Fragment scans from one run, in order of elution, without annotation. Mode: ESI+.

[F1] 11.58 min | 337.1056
173.0967 (5), 205.8471 (5), 218.9058 (7), 252.0750 (4), 284.3006 (6), 289.0226 (5), 300.0616 (8), 337.1075 (100)

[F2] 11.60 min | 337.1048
76.9351 (7), 83.0863 (7), 131.0833 (7), 139.1114 (7), 167.1445 (9), 193.2003 (10), 288.8852 (7), 308.9079 (8), 335.1299 (11), 337.1056 (100)

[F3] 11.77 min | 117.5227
76.9415 (100), 94.9448 (58)

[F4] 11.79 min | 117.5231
76.9324 (100), 94.9451 (30), 101.1187 (34)

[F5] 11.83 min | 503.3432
181.0894 (9), 183.1039 (3), 196.1099 (21), 197.1161 (5), 219.9312 (3), 252.1362 (3), 252.1744 (100), 253.1797 (16), 499.0071 (3), 503.3400 (5)

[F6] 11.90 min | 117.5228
76.9324 (90), 85.9464 (100)

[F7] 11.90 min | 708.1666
223.0618 (7), 225.0562 (6), 299.0659 (8), 356.0664 (6), 357.0648 (7), 358.0676 (6), 373.0993 (6), 374.1000 (6), 447.1227 (7), 708.1700 (100)

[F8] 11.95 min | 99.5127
88.0033 (10), 97.0091 (100)

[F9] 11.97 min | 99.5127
74.9366 (15), 82.0408 (11), 84.0732 (21), 88.0035 (32), 97.0116 (100)

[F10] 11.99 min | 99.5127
88.0037 (87), 97.0093 (100), 97.5121 (23), 99.5130 (95)

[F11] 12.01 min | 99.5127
97.0101 (100), 98.0105 (21)

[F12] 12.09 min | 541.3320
161.1318 (20), 203.0335 (9), 243.1026 (15), 257.0810 (34), 271.0974 (25), 313.1456 (100), 314.1440 (11), 381.2022 (58), 382.2114 (20), 541.3302 (67)

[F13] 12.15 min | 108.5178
75.4955 (18), 95.5094 (41), 106.0157 (30), 107.0108 (56), 108.5168 (100)

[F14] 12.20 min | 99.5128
74.9355 (9), 77.8718 (13), 79.0031 (10), 97.0109 (100), 98.0063 (11)

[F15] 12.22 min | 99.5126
74.9382 (19), 78.9986 (17), 88.0054 (100), 97.0026 (29), 98.0041 (22)

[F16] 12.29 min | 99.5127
74.9356 (12), 78.9988 (22), 83.0849 (10), 88.0040 (33), 97.0117 (100), 98.0065 (25)

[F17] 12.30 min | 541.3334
161.1331 (23), 162.1387 (11), 257.0840 (46), 271.0942 (31), 297.1052 (12), 312.1547 (14), 313.1452 (90), 314.1479 (38), 381.2055 (100), 382.2105 (25)

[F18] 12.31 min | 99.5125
87.9956 (33), 93.0046 (12), 97.0099 (100), 98.0100 (39)

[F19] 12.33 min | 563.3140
190.9024 (1), 262.9844 (2), 282.2810 (2), 403.0999 (2), 403.1883 (37), 404.1929 (10), 502.7279 (1), 523.6308 (2), 560.3158 (2), 563.3132 (100)

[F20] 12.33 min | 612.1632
223.0627 (44), 225.0437 (45), 226.0417 (16), 285.0123 (25), 297.0879 (33), 299.0626 (100), 355.0699 (44), 356.0641 (26), 371.0974 (17), 595.1382 (15)

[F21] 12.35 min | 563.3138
184.8901 (1), 284.8118 (1), 310.3146 (1), 403.1854 (43), 404.1919 (13), 405.2038 (1), 421.2037 (2), 444.2121 (2), 561.3929 (1), 563.3119 (100)

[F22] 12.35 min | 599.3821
190.9003 (14), 336.9283 (11), 381.1995 (26), 382.2158 (14), 403.1895 (36), 541.3361 (24), 542.3347 (16), 563.2637 (16), 563.3096 (100), 599.3836 (58)

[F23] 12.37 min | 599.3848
342.7692 (17), 357.7812 (14), 381.2110 (63), 403.1910 (21), 517.9498 (14), 541.3264 (24), 563.2115 (17), 563.3124 (80), 571.6161 (15), 599.3859 (100)

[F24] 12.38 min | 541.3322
222.1037 (3), 269.0922 (4), 325.1454 (12), 326.1407 (4), 339.1617 (4), 353.2097 (7), 354.2116 (3), 381.2064 (100), 382.2087 (25), 541.3306 (96)

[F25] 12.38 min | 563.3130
82.0352 (4), 89.0619 (5), 277.1557 (4), 297.7959 (3), 403.1851 (47), 403.8739 (5), 404.1926 (21), 501.6120 (4), 560.8238 (8), 563.3107 (100)

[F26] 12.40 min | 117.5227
85.0436 (85), 92.9506 (58), 93.9461 (82), 94.9449 (100), 97.0094 (97)

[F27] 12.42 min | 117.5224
114.9566 (100)

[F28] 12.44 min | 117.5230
93.9537 (100)

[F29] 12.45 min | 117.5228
94.9405 (100), 99.1103 (37)

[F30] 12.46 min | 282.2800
215.8887 (51), 221.1091 (49), 223.0581 (50), 225.9003 (50), 228.8973 (47), 235.8785 (46), 238.8778 (96), 259.9209 (53), 261.9003 (95), 279.9028 (100)

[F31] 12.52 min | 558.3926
121.0276 (57), 135.1197 (15), 163.1474 (31), 166.0499 (86), 284.8184 (13), 328.1916 (33), 396.2539 (100), 397.2526 (41), 403.1839 (27), 558.3970 (29)

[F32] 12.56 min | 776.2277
223.0634 (43), 225.0419 (32), 299.0612 (56), 355.0722 (59), 359.0252 (29), 371.1019 (100), 372.1015 (37), 373.0948 (27), 445.1225 (47), 776.2384 (27)

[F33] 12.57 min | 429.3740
90.9761 (19), 163.1131 (15), 165.0918 (40), 173.0900 (11), 185.1479 (16), 205.1254 (11), 219.1424 (15), 225.0423 (10), 427.3267 (11), 429.3777 (100)

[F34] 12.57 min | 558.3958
107.0852 (19), 121.0288 (11), 150.0552 (16), 166.0495 (100), 184.8907 (11), 328.1962 (12), 396.2560 (53), 420.8707 (10), 530.6735 (11), 558.3940 (62)

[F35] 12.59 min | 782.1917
225.0464 (13), 287.0105 (14), 299.0598 (19), 300.0660 (17), 356.0667 (13), 357.0768 (26), 371.0998 (17), 372.0976 (13), 373.0975 (27), 782.1842 (100)

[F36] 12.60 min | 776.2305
223.0631 (40), 225.0412 (27), 281.0489 (25), 285.0056 (33), 299.0619 (43), 355.0687 (84), 359.0297 (37), 371.1026 (100), 372.1006 (31), 445.1223 (51)

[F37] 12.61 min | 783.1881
240.0972 (7), 287.0071 (7), 302.0610 (7), 356.0811 (7), 357.0681 (6), 447.1139 (7), 780.5020 (8), 780.5990 (7), 781.1840 (100), 783.1887 (67)

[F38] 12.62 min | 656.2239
223.0647 (34), 225.0459 (41), 266.9991 (23), 285.0081 (61), 299.0624 (82), 301.0671 (21), 355.0706 (100), 356.0720 (51), 371.0999 (57), 445.1289 (20)

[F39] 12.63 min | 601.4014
145.0825 (13), 151.1534 (15), 184.8669 (13), 293.2079 (13), 309.2482 (13), 367.9811 (13), 413.3333 (14), 543.3441 (21), 565.3284 (68), 601.4016 (100)

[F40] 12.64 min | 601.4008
90.9767 (11), 146.8742 (10), 230.0012 (9), 381.2085 (23), 386.7671 (10), 432.9198 (9), 543.3350 (13), 556.2773 (9), 565.3380 (100), 601.3983 (90)

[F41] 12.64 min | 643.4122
101.0707 (100), 102.0712 (4), 306.8942 (7), 381.2040 (16), 382.2050 (7), 466.5091 (5), 537.1929 (4), 543.3481 (13), 544.3472 (20), 574.4814 (11)

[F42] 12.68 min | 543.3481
90.9783 (6), 184.8899 (7), 325.1393 (19), 339.1651 (6), 381.1443 (8), 381.2033 (100), 382.2097 (26), 475.2765 (8), 522.4897 (7), 543.3509 (70)

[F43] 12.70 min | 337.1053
114.8425 (6), 167.1819 (8), 191.9129 (8), 234.0655 (6), 251.2385 (6), 276.8692 (8), 288.8695 (6), 288.9041 (6), 335.1619 (7), 337.1022 (100)

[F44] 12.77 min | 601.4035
177.1182 (19), 190.9091 (14), 208.9124 (13), 224.1340 (15), 381.2075 (21), 384.2121 (14), 497.8603 (16), 565.3282 (57), 598.4517 (21), 601.4013 (100)

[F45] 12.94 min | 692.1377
190.9008 (22), 225.0445 (26), 299.0608 (37), 301.0607 (33), 357.0681 (22), 372.1053 (20), 373.0991 (19), 689.1786 (59), 690.1808 (41), 692.1321 (100)

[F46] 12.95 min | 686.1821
223.0623 (59), 225.0422 (51), 297.0818 (26), 299.0617 (58), 355.0684 (59), 356.0688 (20), 371.1021 (73), 372.1033 (22), 373.0938 (19), 686.1839 (100)

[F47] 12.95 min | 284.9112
116.9722 (34), 126.9682 (23), 192.8698 (22), 200.1155 (18), 210.8804 (24), 233.9026 (31), 238.8777 (39), 261.8931 (100), 279.9081 (22), 283.2818 (39)

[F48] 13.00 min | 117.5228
76.9332 (35), 94.9412 (100)

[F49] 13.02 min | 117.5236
76.9337 (75), 93.9532 (75), 94.9428 (75), 115.9684 (100)

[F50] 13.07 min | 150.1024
82.9488 (11), 108.0541 (5), 110.0582 (12), 111.0581 (12), 116.9738 (11), 122.9699 (12), 123.0555 (8), 133.0726 (5), 133.9296 (12), 150.1047 (100)

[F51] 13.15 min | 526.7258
107.9692 (12), 140.0361 (16), 161.0363 (12), 190.8996 (100), 191.9042 (27), 208.9081 (27), 226.9590 (13), 320.8669 (13), 383.8461 (18), 418.9694 (14)

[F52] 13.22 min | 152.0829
82.9455 (7), 111.0971 (11), 133.0693 (4), 134.0741 (13), 135.0712 (13), 135.0958 (10), 136.1144 (6), 152.0844 (100)

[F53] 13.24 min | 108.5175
74.9985 (100), 97.0118 (67)

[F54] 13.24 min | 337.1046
80.9519 (6), 97.0992 (9), 116.9837 (7), 117.0683 (9), 221.0905 (6), 268.1117 (9), 296.3328 (12), 315.0026 (9), 334.9876 (12), 337.1082 (100)

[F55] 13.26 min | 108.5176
99.5119 (48), 100.5057 (69), 108.5186 (100)

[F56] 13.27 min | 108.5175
97.0088 (75), 106.0152 (100)

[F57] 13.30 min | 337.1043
107.9628 (4), 125.8721 (6), 152.9715 (5), 266.2649 (4), 279.1155 (5), 282.1020 (4), 288.8753 (4), 335.2126 (5), 335.2570 (5), 337.1049 (100)

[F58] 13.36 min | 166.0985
82.9456 (5), 121.9859 (7), 124.0844 (53), 124.1073 (9), 125.0781 (5), 125.1066 (11), 147.9350 (7), 149.0697 (12), 149.0907 (11), 166.1007 (100)

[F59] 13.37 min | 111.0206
82.9404 (21), 88.0031 (55), 97.0095 (100), 98.0076 (22), 99.9970 (11), 101.0099 (20), 105.9930 (22), 106.0151 (88), 107.0125 (40), 109.0178 (57)

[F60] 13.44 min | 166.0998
81.0413 (23), 83.0622 (28), 107.0550 (20), 121.0733 (20), 122.0874 (11), 124.0867 (100), 125.0844 (50), 126.0803 (20), 150.0604 (9)

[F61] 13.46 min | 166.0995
80.9487 (8), 83.0539 (7), 85.9344 (8), 124.0554 (8), 124.0856 (46), 125.0816 (39), 126.1040 (16), 148.0886 (19), 148.9785 (10), 166.0990 (100)

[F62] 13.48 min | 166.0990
83.0547 (13), 107.9653 (9), 123.0901 (12), 124.0866 (47), 125.0780 (23), 125.1049 (11), 126.0665 (9), 148.0527 (11), 148.0903 (8), 166.1001 (100)

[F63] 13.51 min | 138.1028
79.0189 (5), 80.9475 (5), 82.0636 (3), 116.9730 (8), 124.0985 (6), 138.1041 (100)

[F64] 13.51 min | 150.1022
80.9475 (31), 82.9465 (8), 92.0491 (10), 110.0718 (10), 122.0719 (12), 124.0849 (7), 133.0772 (14), 134.9670 (5), 150.0991 (100)

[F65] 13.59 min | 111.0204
78.9991 (14), 87.9641 (9), 88.0066 (26), 89.0027 (9), 96.9496 (7), 97.0094 (100), 100.0115 (15), 106.0145 (34), 107.0152 (20), 111.0205 (18)

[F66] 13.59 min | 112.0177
88.0043 (40), 89.0038 (27), 96.0692 (12), 97.0103 (69), 98.0074 (100), 100.0133 (20), 100.1294 (10), 106.0148 (94), 107.0137 (38), 110.0159 (15)

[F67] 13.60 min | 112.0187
88.0044 (37), 89.0017 (30), 97.0088 (100), 98.0077 (55), 100.0108 (30), 106.0141 (72), 107.0109 (13), 108.0124 (15), 109.0193 (29), 110.0160 (14)

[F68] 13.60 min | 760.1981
223.0634 (29), 225.0428 (45), 285.0092 (35), 297.0806 (25), 299.0618 (34), 355.0692 (47), 356.0657 (26), 371.1006 (44), 372.1092 (25), 760.2024 (100)

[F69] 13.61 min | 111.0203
78.9978 (10), 88.0049 (37), 97.0104 (100), 98.0079 (10), 100.0136 (21), 101.8854 (5), 102.9602 (5), 106.0154 (40), 109.0173 (11), 111.0215 (13)

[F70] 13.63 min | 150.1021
80.9482 (56), 133.0791 (22), 134.0715 (15), 150.0997 (100)

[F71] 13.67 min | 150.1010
80.9470 (40), 82.9461 (20), 105.0650 (16), 109.0749 (9), 110.0935 (12), 111.0823 (10), 116.9681 (8), 133.0806 (11), 134.0737 (11), 150.0990 (100)

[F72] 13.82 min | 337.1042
83.0852 (4), 90.9780 (4), 135.0068 (4), 166.0576 (6), 206.9196 (7), 218.1237 (4), 226.9516 (4), 243.2782 (4), 276.1246 (4), 337.1039 (100)

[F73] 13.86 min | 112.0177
82.9987 (18), 88.0079 (12), 90.0034 (22), 97.0102 (100), 98.0095 (50), 101.0108 (15), 106.0138 (96), 107.0117 (34), 109.0120 (12), 110.0126 (23)

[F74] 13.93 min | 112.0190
82.0537 (12), 89.0017 (11), 97.0108 (87), 97.0939 (10), 98.0068 (16), 100.0142 (16), 106.0160 (100), 107.0128 (56), 110.0171 (23), 112.0206 (12)

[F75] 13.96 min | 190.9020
121.9610 (46), 135.0827 (53), 144.9841 (47), 148.0853 (69), 154.0565 (58), 167.9587 (58), 174.1038 (84), 184.9643 (46), 185.9733 (53), 190.9016 (100)

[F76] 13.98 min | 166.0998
83.0593 (7), 122.0546 (6), 124.0847 (16), 125.0539 (8), 125.0811 (26), 136.0872 (8), 148.0910 (9), 149.0736 (9), 149.0877 (8), 166.0985 (100)

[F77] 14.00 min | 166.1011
83.0611 (12), 84.0434 (12), 107.0584 (9), 108.0300 (8), 122.0927 (10), 123.0910 (4), 124.0865 (56), 125.0803 (8), 150.1268 (6), 166.1000 (100)

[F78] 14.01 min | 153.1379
110.0711 (5), 153.1392 (100)

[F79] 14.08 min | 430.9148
90.9735 (19), 158.9465 (10), 158.9623 (19), 226.9511 (100), 227.9266 (10), 272.9894 (9), 293.9174 (10), 294.9374 (9), 371.1686 (13), 429.3086 (14)

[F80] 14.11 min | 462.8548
90.9759 (35), 107.9679 (9), 135.0056 (9), 158.9648 (83), 225.0810 (9), 226.9499 (100), 234.1148 (9), 249.0125 (11), 252.8760 (16), 284.8668 (9)

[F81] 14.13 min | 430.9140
85.1059 (13), 90.9768 (41), 158.9606 (17), 208.9102 (13), 216.9192 (12), 226.9513 (100), 294.9319 (14), 320.8432 (10), 355.3404 (9), 429.3961 (10)

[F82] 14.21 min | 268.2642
84.0822 (9), 121.0855 (10), 123.1185 (8), 139.1534 (9), 184.1193 (12), 184.9821 (11), 186.9984 (11), 222.9175 (9), 226.2495 (11), 268.2673 (100)

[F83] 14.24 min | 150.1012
80.0116 (7), 80.9468 (26), 90.9704 (9), 108.0821 (8), 110.0856 (8), 121.0817 (7), 133.0733 (13), 134.0647 (7), 136.0891 (7), 150.1009 (100)

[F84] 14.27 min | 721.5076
226.9543 (3), 552.3329 (3), 595.4698 (3), 607.3899 (5), 608.4068 (4), 663.4544 (5), 685.3311 (4), 685.4371 (100), 686.4374 (15), 721.5085 (55)

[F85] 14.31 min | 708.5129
327.0729 (30), 383.1427 (36), 439.2047 (50), 495.2631 (65), 551.3276 (69), 607.3912 (57), 608.3881 (33), 663.4481 (81), 664.4565 (50), 708.5052 (100)

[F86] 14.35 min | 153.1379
95.0279 (5), 95.0589 (6), 110.0723 (6), 124.0891 (7), 125.0800 (6), 135.0468 (7), 135.0781 (5), 137.1081 (6), 150.0834 (5), 153.1408 (100)

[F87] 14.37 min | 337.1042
80.9489 (3), 90.9735 (5), 206.9077 (4), 216.9197 (5), 229.0411 (4), 268.8097 (4), 296.2947 (4), 296.3292 (12), 335.0586 (5), 337.1040 (100)

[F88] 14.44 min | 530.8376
90.9763 (27), 122.9804 (7), 158.9650 (33), 190.9000 (9), 206.8877 (8), 225.9076 (7), 226.9510 (100), 290.1492 (7), 293.0697 (7), 362.9254 (17)

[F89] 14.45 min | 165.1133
80.9446 (4), 119.9404 (5), 119.9709 (14), 124.0874 (19), 125.0816 (24), 126.9617 (3), 128.9554 (5), 147.0912 (7), 149.0840 (4), 165.1111 (100)

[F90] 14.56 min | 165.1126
95.0560 (7), 107.0591 (6), 119.9720 (5), 123.0558 (4), 124.0878 (14), 125.0789 (6), 126.0828 (4), 147.0918 (9), 149.0829 (5), 165.1117 (100)

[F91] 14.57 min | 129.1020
87.0931 (9), 118.9680 (4), 129.1043 (100)

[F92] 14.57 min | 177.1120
118.0664 (21), 132.0342 (20), 134.0664 (32), 134.0800 (24), 135.0686 (33), 136.0841 (55), 139.0569 (36), 150.1000 (38), 161.1028 (50), 177.1101 (100)

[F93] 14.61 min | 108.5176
93.0447 (45), 101.0115 (57), 106.0156 (100)

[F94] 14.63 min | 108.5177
87.0040 (10), 88.0022 (17), 96.0096 (11), 97.0120 (41), 97.9880 (4), 98.0133 (100), 98.9401 (6), 100.0109 (6), 106.0126 (27)

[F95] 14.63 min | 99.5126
74.9386 (4), 79.0000 (2), 82.8842 (2), 88.0042 (39), 88.0816 (2), 89.0024 (4), 93.0008 (2), 96.9508 (1), 97.0100 (100), 98.0094 (11)

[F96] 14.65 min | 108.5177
77.9975 (9), 86.0061 (5), 87.0041 (25), 88.0037 (5), 95.0133 (6), 96.0106 (39), 97.0083 (13), 98.0139 (100), 105.0129 (9), 106.0156 (11)

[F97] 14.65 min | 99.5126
74.9375 (3), 77.9986 (3), 78.9982 (2), 87.0060 (4), 88.0049 (27), 88.9830 (2), 89.0023 (3), 96.0114 (6), 97.0100 (100), 98.0080 (12)

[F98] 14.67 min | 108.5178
77.9979 (13), 86.0069 (8), 87.0041 (100), 88.0054 (5), 95.0105 (15), 96.0095 (51), 97.0096 (8), 98.0128 (53), 99.0127 (9), 105.0210 (7)

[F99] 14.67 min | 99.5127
74.9369 (5), 86.8810 (5), 87.0035 (3), 88.0055 (53), 89.0005 (5), 93.0034 (6), 96.0093 (19), 97.0099 (100), 97.1057 (3), 98.0089 (22)

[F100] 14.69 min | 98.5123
77.9992 (7), 87.0041 (100), 88.0029 (20), 88.0197 (6), 90.9502 (5), 93.9563 (4), 96.0094 (77), 97.0095 (31)

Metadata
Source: Citrus sinensis
Instrument: maXis 4G
Preparation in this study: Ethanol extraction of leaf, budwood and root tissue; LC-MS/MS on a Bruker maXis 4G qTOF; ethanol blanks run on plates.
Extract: ethanol
Health: Survivor
Strain: Hamlin scion
Disease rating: 1
Setting: orchard grove
Material: Roots
Genotype: rootstock Swingle
Study: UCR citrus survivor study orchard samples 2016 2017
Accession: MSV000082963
